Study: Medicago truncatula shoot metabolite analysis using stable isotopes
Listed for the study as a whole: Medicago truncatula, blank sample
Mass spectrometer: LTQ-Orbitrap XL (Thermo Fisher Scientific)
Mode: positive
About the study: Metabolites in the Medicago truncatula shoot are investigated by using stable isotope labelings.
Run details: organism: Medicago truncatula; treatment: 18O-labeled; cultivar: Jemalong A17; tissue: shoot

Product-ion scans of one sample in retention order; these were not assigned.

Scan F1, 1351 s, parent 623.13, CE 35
271.12, 1.000; 447.11, 0.229

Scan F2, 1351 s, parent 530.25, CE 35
213.02, 0.063; 231.02, 0.261; 315.07, 0.145; 330.99, 0.162; 341.15, 0.057; 348.85, 0.489; 359.07, 0.355; 366.96, 0.766; 376.54, 0.082; 377.17, 0.282; 394.52, 0.092; 395.14, 0.346; 397.40, 0.051; 477.03, 0.064; 494.98, 0.044; 498.22, 1.000; 512.35, 0.213; 513.17, 0.079

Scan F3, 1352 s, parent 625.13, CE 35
271.13, 0.405; 272.31, 0.082; 273.14, 1.000; 274.17, 0.126; 447.13, 0.082; 448.46, 0.031; 449.21, 0.223; 450.17, 0.042

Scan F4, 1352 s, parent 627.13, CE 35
271.16, 0.044; 273.12, 1.000; 274.18, 0.227; 275.23, 0.108; 449.13, 0.123; 450.17, 0.056; 451.15, 0.117

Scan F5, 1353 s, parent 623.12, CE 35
271.15, 1.000; 447.13, 0.229

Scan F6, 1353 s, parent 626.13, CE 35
271.15, 0.077; 272.32, 0.083; 273.13, 1.000; 274.14, 0.803; 449.19, 0.175; 450.20, 0.255

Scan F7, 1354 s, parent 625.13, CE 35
271.14, 0.406; 272.31, 0.084; 273.15, 1.000; 274.17, 0.145; 447.15, 0.085; 449.05, 0.240; 450.15, 0.044

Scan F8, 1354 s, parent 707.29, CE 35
319.15, 0.126; 496.19, 0.183; 534.26, 0.161; 545.28, 0.197; 623.21, 0.136; 655.43, 0.233; 657.39, 0.147; 660.79, 0.137; 663.48, 0.352; 669.52, 0.592; 670.30, 1.000; 671.19, 0.135; 674.13, 0.611; 675.24, 0.916; 686.57, 0.272; 687.35, 0.367; 688.34, 0.299; 689.22, 0.772

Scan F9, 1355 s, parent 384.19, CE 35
133.11, 0.031; 205.16, 0.046; 230.94, 0.061; 233.15, 0.065; 249.06, 0.279; 340.24, 0.036; 365.48, 0.085; 366.71, 1.000

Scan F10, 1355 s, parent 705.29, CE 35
542.63, 0.084; 543.51, 0.150; 544.37, 0.280; 564.43, 0.312; 641.06, 0.108; 653.09, 0.105; 660.27, 0.218; 661.44, 0.353; 667.10, 0.143; 668.17, 0.638; 669.18, 0.093; 670.22, 0.216; 672.32, 0.389; 673.30, 1.000; 684.33, 0.085; 685.24, 0.198; 686.31, 0.228; 687.33, 0.521

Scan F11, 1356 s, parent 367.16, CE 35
127.10, 0.136; 230.97, 0.476; 232.16, 0.176; 248.99, 0.320; 249.97, 0.181; 279.18, 0.169; 312.93, 0.221; 314.06, 0.286; 321.19, 0.077; 330.98, 0.973; 332.06, 1.000; 335.11, 0.290; 347.30, 0.112; 348.69, 0.234; 349.30, 0.458; 350.13, 0.104; 350.99, 0.118; 358.18, 0.076

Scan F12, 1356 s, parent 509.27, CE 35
175.20, 0.080; 195.18, 0.113; 213.14, 0.116; 214.18, 0.072; 215.14, 0.517; 347.17, 0.040; 375.26, 0.118; 376.26, 0.333; 377.08, 1.000

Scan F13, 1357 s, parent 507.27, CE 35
175.15, 0.090; 193.11, 0.103; 195.24, 0.057; 213.17, 0.553; 375.00, 1.000; 463.37, 0.041; 489.26, 0.062

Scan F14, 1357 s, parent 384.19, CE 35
230.96, 0.078; 249.02, 0.510; 340.21, 0.049; 348.94, 0.048; 365.48, 0.090; 366.66, 1.000; 374.39, 0.049

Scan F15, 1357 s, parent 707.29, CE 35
534.29, 0.245; 545.35, 0.232; 546.20, 0.188; 565.42, 0.166; 643.28, 0.139; 661.33, 0.196; 662.42, 0.241; 663.33, 0.751; 669.53, 0.295; 670.40, 1.000; 672.34, 0.262; 674.28, 0.487; 675.34, 0.714; 686.35, 0.199; 687.34, 0.548; 688.50, 0.375; 689.33, 0.652; 690.21, 0.184

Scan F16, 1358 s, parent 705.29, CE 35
532.35, 0.094; 534.29, 0.106; 542.28, 0.104; 543.34, 0.140; 544.33, 0.262; 546.28, 0.072; 564.31, 0.236; 652.55, 0.081; 653.41, 0.118; 661.44, 0.520; 668.18, 0.396; 669.86, 0.112; 672.41, 0.342; 673.32, 1.000; 679.24, 0.079; 685.28, 0.321; 686.30, 0.231; 687.23, 0.717

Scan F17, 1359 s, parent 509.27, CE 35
175.15, 0.097; 195.13, 0.152; 213.14, 0.110; 214.38, 0.116; 215.28, 0.471; 347.07, 0.043; 375.08, 0.111; 376.21, 0.301; 377.04, 1.000

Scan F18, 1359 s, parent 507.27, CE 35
175.26, 0.091; 193.20, 0.088; 213.23, 0.596; 344.94, 0.045; 374.99, 1.000; 475.12, 0.040; 489.46, 0.039

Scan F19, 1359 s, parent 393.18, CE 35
127.09, 0.320; 145.01, 0.956; 149.02, 0.234; 150.04, 0.147; 167.14, 0.073; 267.28, 0.093; 280.02, 0.119; 305.17, 0.125; 306.90, 0.096; 347.15, 0.090; 348.54, 0.175; 349.24, 0.354; 360.56, 0.232; 361.26, 1.000; 363.26, 0.077; 373.23, 0.125; 374.24, 0.155; 375.13, 0.494

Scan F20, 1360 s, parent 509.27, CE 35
175.18, 0.106; 195.11, 0.224; 196.06, 0.102; 215.18, 0.666; 216.17, 0.317; 346.98, 0.078; 376.17, 0.092; 377.09, 1.000; 378.09, 0.841; 447.07, 0.129; 465.41, 0.073; 477.55, 0.080; 478.33, 0.124; 490.42, 0.081; 491.32, 0.146; 492.34, 0.167; 500.05, 0.058; 500.93, 0.071

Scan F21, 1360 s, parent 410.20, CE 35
127.03, 0.243; 145.07, 0.061; 321.22, 0.132; 374.75, 0.069; 378.24, 0.056; 390.22, 0.036; 391.60, 0.096; 392.79, 1.000; 393.91, 0.077; 400.59, 0.038; 401.28, 0.035

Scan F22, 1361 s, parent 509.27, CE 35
175.20, 0.099; 195.16, 0.121; 213.17, 0.095; 214.29, 0.107; 215.15, 0.536; 347.23, 0.055; 375.16, 0.099; 376.16, 0.321; 377.02, 1.000

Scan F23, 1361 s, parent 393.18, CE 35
127.06, 0.256; 144.95, 1.000; 149.02, 0.194; 150.01, 0.097; 249.11, 0.078; 267.30, 0.073; 279.98, 0.061; 281.17, 0.067; 347.33, 0.061; 349.32, 0.241; 357.21, 0.092; 359.98, 0.083; 361.13, 0.301; 372.20, 0.073; 373.17, 0.146; 374.24, 0.167; 375.22, 0.388; 377.09, 0.091

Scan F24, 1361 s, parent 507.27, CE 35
175.26, 0.125; 193.10, 0.111; 195.13, 0.065; 211.19, 0.034; 213.19, 0.754; 345.33, 0.047; 373.10, 0.036; 374.52, 0.213; 375.13, 1.000; 463.41, 0.049; 475.28, 0.047; 488.60, 0.031; 489.32, 0.064

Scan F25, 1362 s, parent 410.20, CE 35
127.13, 0.151; 145.03, 0.068; 321.17, 0.107; 375.12, 0.064; 378.20, 0.056; 390.33, 0.040; 391.75, 0.092; 392.78, 1.000; 393.88, 0.031; 401.15, 0.039

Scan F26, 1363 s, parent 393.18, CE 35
127.11, 0.258; 144.99, 1.000; 149.07, 0.448; 150.06, 0.136; 167.05, 0.104; 249.12, 0.192; 260.62, 0.061; 261.65, 0.037; 279.07, 0.114; 280.04, 0.067; 347.34, 0.056; 357.26, 0.041; 361.25, 0.073; 371.44, 0.042; 372.43, 0.099; 373.30, 0.100; 374.27, 0.078; 375.10, 0.129

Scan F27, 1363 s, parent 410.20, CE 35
127.12, 0.111; 145.07, 0.066; 321.05, 0.110; 321.98, 0.032; 328.96, 0.041; 364.76, 0.045; 366.28, 0.055; 375.22, 0.064; 378.25, 0.093; 389.72, 0.039; 390.51, 0.055; 392.06, 0.272; 392.89, 1.000; 393.65, 0.033; 401.34, 0.053

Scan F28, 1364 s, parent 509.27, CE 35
175.29, 0.087; 195.06, 0.154; 213.16, 0.060; 215.21, 0.654; 347.04, 0.094; 348.26, 0.128; 350.32, 0.031; 356.20, 0.030; 374.91, 0.057; 376.21, 0.148; 377.13, 1.000; 449.34, 0.034; 463.33, 0.035; 465.27, 0.123; 477.31, 0.152; 491.04, 0.204; 494.35, 0.043

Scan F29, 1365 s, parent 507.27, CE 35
175.25, 0.101; 193.10, 0.078; 213.21, 0.673; 344.23, 0.042; 345.37, 0.099; 348.24, 0.112; 374.43, 0.070; 375.13, 1.000; 435.30, 0.050; 461.04, 0.064; 463.21, 0.158; 475.02, 0.144; 486.93, 0.038; 489.34, 0.205; 490.52, 0.039; 497.00, 0.080; 497.94, 0.104; 498.84, 0.043

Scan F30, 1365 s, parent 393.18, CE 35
126.98, 0.169; 144.95, 0.616; 149.03, 1.000; 150.00, 0.243; 167.02, 0.246; 249.13, 0.191; 260.74, 0.122; 261.73, 0.102; 278.98, 0.285; 280.01, 0.214; 347.27, 0.367; 348.27, 0.095; 349.24, 0.071; 361.19, 0.084; 372.30, 0.107; 373.19, 0.253; 374.26, 0.135; 375.26, 0.201
